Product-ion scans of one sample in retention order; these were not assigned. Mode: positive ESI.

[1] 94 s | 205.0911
mz[146.0565]=4
mz[188.0707]=100
mz[189.0738]=14

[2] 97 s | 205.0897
mz[144.0835]=7
mz[146.0599]=16
mz[188.0703]=100
mz[189.0732]=18

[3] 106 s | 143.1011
mz[85.0609]=7
mz[97.9690]=7
mz[107.0862]=18
mz[117.9807]=7
mz[125.0681]=4
mz[125.0951]=100
mz[125.9895]=7
mz[126.0966]=7

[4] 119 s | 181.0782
mz[84.0809]=56
mz[105.0387]=56
mz[115.1118]=63
mz[123.0374]=39
mz[130.9449]=23
mz[139.9465]=11
mz[141.0888]=52
mz[153.0869]=46
mz[154.0841]=48
mz[159.0370]=50
mz[159.9728]=21
mz[165.0639]=53
mz[165.0800]=100

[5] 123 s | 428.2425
mz[147.0755]=5
mz[225.1088]=5
mz[244.1274]=100
mz[245.1311]=14
mz[428.2415]=16

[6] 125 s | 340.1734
mz[130.0507]=21
mz[181.0852]=31
mz[221.1118]=23
mz[226.1215]=27
mz[227.1025]=28
mz[244.1270]=100
mz[265.1203]=20
mz[266.1311]=25
mz[271.1787]=29
mz[282.0331]=22
mz[288.1087]=24
mz[305.1396]=23
mz[323.1398]=30
mz[340.1752]=19

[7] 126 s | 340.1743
mz[110.0703]=27
mz[130.0513]=13
mz[181.0862]=12
mz[199.0806]=11
mz[227.1023]=58
mz[244.1308]=100
mz[246.1334]=12
mz[248.1258]=28
mz[260.1115]=20
mz[266.1203]=50
mz[267.1221]=19
mz[288.1097]=28
mz[305.1360]=26
mz[323.1446]=47

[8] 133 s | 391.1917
mz[99.0953]=21
mz[132.0993]=21
mz[143.1189]=20
mz[149.0213]=30
mz[185.0804]=20
mz[216.1460]=24
mz[217.1410]=23
mz[244.1250]=100
mz[245.1265]=71
mz[258.1397]=22
mz[279.1967]=22
mz[305.1266]=20
mz[375.1841]=23
mz[389.2245]=52

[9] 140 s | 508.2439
mz[110.0701]=8
mz[169.1265]=7
mz[171.1067]=6
mz[215.1462]=7
mz[227.1124]=15
mz[234.1317]=6
mz[261.1307]=7
mz[288.1966]=10
mz[358.1604]=6
mz[369.2119]=6
mz[391.2032]=18
mz[419.1986]=10
mz[421.1169]=6
mz[508.2491]=100

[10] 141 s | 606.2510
mz[197.1324]=39
mz[203.1015]=100
mz[217.0818]=42
mz[231.0991]=45
mz[244.1302]=49
mz[245.0795]=76
mz[283.1284]=31
mz[288.1893]=38
mz[328.1132]=30
mz[328.1829]=31
mz[346.1228]=39
mz[376.1699]=47
mz[475.1700]=56
mz[604.2899]=83

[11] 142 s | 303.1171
mz[91.0508]=9
mz[93.0645]=8
mz[104.1051]=8
mz[137.0585]=100
mz[138.0591]=9
mz[143.0914]=10
mz[150.0604]=10
mz[157.1321]=18
mz[185.1281]=29
mz[186.1355]=12
mz[199.0869]=10
mz[241.0847]=17
mz[244.1322]=10
mz[273.1134]=16

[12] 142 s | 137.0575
mz[91.0513]=16
mz[126.9695]=7
mz[137.0606]=100

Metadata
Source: Mus musculus
Mass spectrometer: maXis
Preparation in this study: Mouse samples and SA113 culture extracts (EtOAc/CHCl3 or MeOH) analysed by LC-MS on a maXis qTOF instrument.
Sample: group: G3
Study: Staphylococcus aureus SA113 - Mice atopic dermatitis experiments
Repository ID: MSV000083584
